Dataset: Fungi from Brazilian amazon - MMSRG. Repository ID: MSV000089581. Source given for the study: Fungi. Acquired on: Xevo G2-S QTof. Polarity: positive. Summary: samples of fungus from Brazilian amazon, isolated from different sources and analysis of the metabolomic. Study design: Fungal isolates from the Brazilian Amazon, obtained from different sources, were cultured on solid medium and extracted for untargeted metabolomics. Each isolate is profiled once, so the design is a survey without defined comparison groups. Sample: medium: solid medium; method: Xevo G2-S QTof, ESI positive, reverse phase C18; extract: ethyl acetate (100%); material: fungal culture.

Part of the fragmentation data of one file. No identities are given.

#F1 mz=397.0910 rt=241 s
strong (>30%): 129.068 145.062 187.061 201.053 224.084 231.064 249.092 252.078 259.058 280.073 295.093
medium (5-30%): 178.073 235.072 277.077

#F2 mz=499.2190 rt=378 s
strong (>30%): 111.018 121.064 123.043 125.057 171.114 207.117 209.131 221.131 226.086 227.106 232.120 233.129 235.146 247.148

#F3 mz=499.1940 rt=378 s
strong (>30%): 499.192
medium (5-30%): 317.136 439.174 441.187 457.171 457.190
weak (<5%): 321.146 365.169 411.177 421.160 439.151 440.167 453.185 458.193

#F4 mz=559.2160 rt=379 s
strong (>30%): 125.059 213.095 247.145 291.139 293.149 303.127 303.138 309.143 309.155 321.138 321.153 322.152 339.162 351.154

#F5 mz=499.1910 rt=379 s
strong (>30%): 499.197
medium (5-30%): 439.175 457.187
weak (<5%): 321.148 365.176 381.169 393.169 411.181 421.157 440.185 453.191 458.190 459.189 481.183

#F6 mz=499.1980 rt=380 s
strong (>30%): 121.066 123.045 293.157 303.142 321.153 365.179 381.174 393.174 397.169 411.185 421.172 439.182 457.193 458.196

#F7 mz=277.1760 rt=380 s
strong (>30%): 123.045 179.109 235.172
medium (5-30%): 121.064 121.070 131.088 163.077 179.082 180.113 201.047 217.164 219.136 219.146 236.176

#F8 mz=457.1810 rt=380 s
strong (>30%): 121.064 133.065 170.111 171.115 171.123 185.133 197.100 199.114 209.098 223.114 227.102 227.114 239.107 241.125

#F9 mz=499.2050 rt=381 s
strong (>30%): 121.066 123.045 303.142 321.153 365.179 381.175 397.169 421.170 439.181 457.192 458.195
medium (5-30%): 293.157 393.173 411.189

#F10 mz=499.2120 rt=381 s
strong (>30%): 121.065 123.045 275.147 303.141 321.151 381.173
medium (5-30%): 197.097 199.114 247.153 251.146 261.130 279.139 291.141 293.149

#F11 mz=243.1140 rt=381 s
strong (>30%): 115.053 128.062 129.070 141.069 153.069 157.064 199.075
medium (5-30%): 116.060 142.078 143.085 145.067 152.062 171.080 172.086

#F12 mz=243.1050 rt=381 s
strong (>30%): 215.108 243.103
medium (5-30%): 187.112 201.092 213.092 216.111
weak (<5%): 171.081 171.118 188.115 199.077 225.092
